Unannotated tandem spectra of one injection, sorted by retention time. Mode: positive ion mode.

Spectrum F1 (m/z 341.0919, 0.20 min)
strong (>30%): 341.0884
weak (<5%): 59.0618 88.1106 91.0524 152.0573 153.0686 158.9990 165.0676 166.0727 167.0869 182.0717 194.9251 209.0682 214.9502 215.0217 219.0141 220.9753 221.0081 228.0887 229.0377 236.9259 240.1243 247.0462 251.0442 265.0587 280.9262 280.9693 281.0128 281.0494 281.1429 296.9545

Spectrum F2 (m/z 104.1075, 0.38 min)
strong (>30%): 58.0662 60.0818 104.1051
weak (<5%): 59.0729

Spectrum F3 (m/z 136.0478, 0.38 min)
strong (>30%): 119.0327 136.0480
medium (5-30%): 68.9809 94.0445 109.0113 118.0581
weak (<5%): 77.0498

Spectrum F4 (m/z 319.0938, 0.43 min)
strong (>30%): 136.9396 138.9377 220.9414 319.0971
medium (5-30%): 218.9418 220.9025 234.9173 236.9150
weak (<5%): 274.9124

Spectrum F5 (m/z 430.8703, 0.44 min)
strong (>30%): 136.9398 234.9171 332.8950
medium (5-30%): 430.8713

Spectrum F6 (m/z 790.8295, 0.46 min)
strong (>30%): 605.5475 790.8325
medium (5-30%): 234.9184 316.9224 332.8931 414.8994 496.9019 512.8769 594.8725 610.8563 692.8591
weak (<5%): 610.8347 730.9988

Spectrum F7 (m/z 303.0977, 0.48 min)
strong (>30%): 136.9395 138.9380 218.9398 220.9379 258.9359
medium (5-30%): 94.9286 122.9221 144.9275 160.9012 204.9287 220.8960 220.9969 221.0303 234.9116 268.2021 286.1693
weak (<5%): 176.9312 204.9658 286.1396

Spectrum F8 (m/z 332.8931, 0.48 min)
strong (>30%): 136.9393 234.9164 332.8951

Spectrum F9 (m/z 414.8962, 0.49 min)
strong (>30%): 119.0851
medium (5-30%): 135.0794 136.9385 218.9403 234.9156 316.9209 317.1144 414.8943

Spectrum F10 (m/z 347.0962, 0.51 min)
strong (>30%): 120.9654 287.0754 347.0969

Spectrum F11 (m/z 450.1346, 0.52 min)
strong (>30%): 433.1521 450.1386
medium (5-30%): 133.0641 298.1304 299.1394 389.1709 415.2252 433.2144
weak (<5%): 119.0865 134.0655 135.0750 279.1263 297.1295 298.1432 299.1517 352.0952 433.3440

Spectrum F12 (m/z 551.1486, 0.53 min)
strong (>30%): 453.1682
medium (5-30%): 447.1198 551.1463

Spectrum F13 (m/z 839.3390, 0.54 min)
strong (>30%): 425.1356 453.1668
medium (5-30%): 839.3405

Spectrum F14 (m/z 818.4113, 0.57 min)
strong (>30%): 387.1796 415.2117 432.2378 818.4134
medium (5-30%): 119.0849 281.1377 404.2068

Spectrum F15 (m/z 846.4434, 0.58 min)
strong (>30%): 415.2103 432.2367
medium (5-30%): 119.0847 135.0797 281.1378 846.4416
weak (<5%): 295.1166 397.2007

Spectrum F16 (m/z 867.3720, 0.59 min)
strong (>30%): 453.1665
medium (5-30%): 454.8829 867.3717
weak (<5%): 454.3951

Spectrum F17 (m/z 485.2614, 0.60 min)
strong (>30%): 71.0613 485.2619
medium (5-30%): 425.1252
weak (<5%): 124.9892 283.1808 284.1851 450.3543 468.3393

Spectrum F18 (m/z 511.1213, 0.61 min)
strong (>30%): 453.1663 511.1271
medium (5-30%): 97.0764 437.1930

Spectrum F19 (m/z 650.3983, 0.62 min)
strong (>30%): 219.1732 650.4034
medium (5-30%): 415.2125 432.2391
weak (<5%): 119.0855 234.1873 437.1795 437.2001 438.2071 453.1747 454.1608 648.3464

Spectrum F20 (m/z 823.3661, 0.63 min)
strong (>30%): 437.1936 823.3712
medium (5-30%): 409.1608

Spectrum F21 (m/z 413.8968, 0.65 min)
strong (>30%): 88.1154 119.0869 133.0615 280.1364 379.2833
medium (5-30%): 129.0538 146.0922 261.1163 279.1227 285.1228
weak (<5%): 100.1163

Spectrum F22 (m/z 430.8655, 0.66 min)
strong (>30%): 133.0637 297.1315
medium (5-30%): 119.0849 279.1230 396.1854 414.2062 415.2140
weak (<5%): 151.0737 413.2127 414.1874

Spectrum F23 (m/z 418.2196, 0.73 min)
strong (>30%): 119.0845 120.0877 418.2208
medium (5-30%): 121.0916 135.0785
weak (<5%): 122.0940 133.0636 136.0832 137.0850 249.1108

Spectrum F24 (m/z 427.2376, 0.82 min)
strong (>30%): 427.2346
medium (5-30%): 59.0620
weak (<5%): 313.1198 410.3290

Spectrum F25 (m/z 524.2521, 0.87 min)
strong (>30%): 451.1650
medium (5-30%): 331.1290 387.1936 395.1017 433.1544 507.2265 524.2573
weak (<5%): 377.0919

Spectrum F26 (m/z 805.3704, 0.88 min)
strong (>30%): 437.1938 805.3660
medium (5-30%): 391.1805

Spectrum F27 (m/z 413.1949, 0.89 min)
strong (>30%): 133.0636 279.1202 413.1970
medium (5-30%): 115.0749 119.0835 261.1083 263.1259 395.1875
weak (<5%): 107.0860 111.0427

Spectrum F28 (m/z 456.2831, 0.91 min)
strong (>30%): 59.0621 88.1122
medium (5-30%): 60.0658 119.0837 156.1375 261.1116 337.2052 397.1938 439.2498 439.3579
weak (<5%): 60.0847 454.7124

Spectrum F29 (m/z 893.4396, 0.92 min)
strong (>30%): 479.2397 893.4479
medium (5-30%): 437.1898 497.2220

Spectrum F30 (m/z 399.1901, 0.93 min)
strong (>30%): 343.1309
medium (5-30%): 119.0848 175.0130 227.0431 287.0688 317.1144 338.9717
weak (<5%): 83.0509 235.1466

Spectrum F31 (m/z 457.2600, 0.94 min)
strong (>30%): 457.2553
medium (5-30%): 59.0617 133.0995 161.1301
weak (<5%): 119.0857 135.0790 159.1175 337.2044 423.2457 440.2706

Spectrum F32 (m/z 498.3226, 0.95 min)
strong (>30%): 102.1266 498.3199
medium (5-30%): 283.1766 438.1948
weak (<5%): 100.1106 101.1074 463.3598 481.1565 481.1747 481.3742

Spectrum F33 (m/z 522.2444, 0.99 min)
strong (>30%): 393.0843 449.1499 505.2223 522.2515
medium (5-30%): 88.1131 105.0705 119.0495 265.1022 385.1729
weak (<5%): 337.2847 385.1560 466.1903

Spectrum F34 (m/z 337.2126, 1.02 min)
strong (>30%): 59.0627 337.2124
medium (5-30%): 133.0645
weak (<5%): 159.1167 187.1134 279.0922 319.1929 319.2637

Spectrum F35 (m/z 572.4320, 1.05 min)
strong (>30%): 572.4357
medium (5-30%): 415.2542 555.4088
weak (<5%): 89.0597 133.0851 177.1104 221.1339 229.2169 230.2462 265.1678 273.2398 309.1898 327.1949 387.2851 438.1999 554.2930 555.2887 570.6124

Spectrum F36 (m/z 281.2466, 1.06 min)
strong (>30%): 149.0224 150.0256 151.0280
medium (5-30%): 135.0780 206.0873 207.0907 245.2261 263.2348 281.2484
weak (<5%): 133.0644 205.0883

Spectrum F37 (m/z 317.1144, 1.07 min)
strong (>30%): 282.2501 300.2616 317.1126
medium (5-30%): 246.2316 256.9648 264.2409 281.2468 299.2623
weak (<5%): 95.0894 254.2524 257.2682

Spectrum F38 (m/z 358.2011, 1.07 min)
strong (>30%): 341.0935 358.2024
medium (5-30%): 91.0548 149.0227 205.0859 256.9637 313.1450 323.2630
weak (<5%): 59.0628 165.0660 173.1308 229.0476 253.1398 274.9748 323.2887 341.2224 341.2695

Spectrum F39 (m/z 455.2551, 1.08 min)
strong (>30%): 59.0629 455.2517
weak (<5%): 283.2834 395.1604 414.2711

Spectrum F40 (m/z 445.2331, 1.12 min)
strong (>30%): 445.2371
medium (5-30%): 59.0622 386.2404 400.2540 428.2985
weak (<5%): 89.0616 119.0900 129.0538 165.0901 199.0750 220.9690 264.2673 301.1568 315.1808 316.1755 316.1964 363.2007 399.2584 400.2743 400.2838 428.2031 428.3199

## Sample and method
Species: Mus musculus
Run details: time: 24 weeks of age; strain: C57BL/6; material: sciatic nerve; treatment: high-fat diet
Study: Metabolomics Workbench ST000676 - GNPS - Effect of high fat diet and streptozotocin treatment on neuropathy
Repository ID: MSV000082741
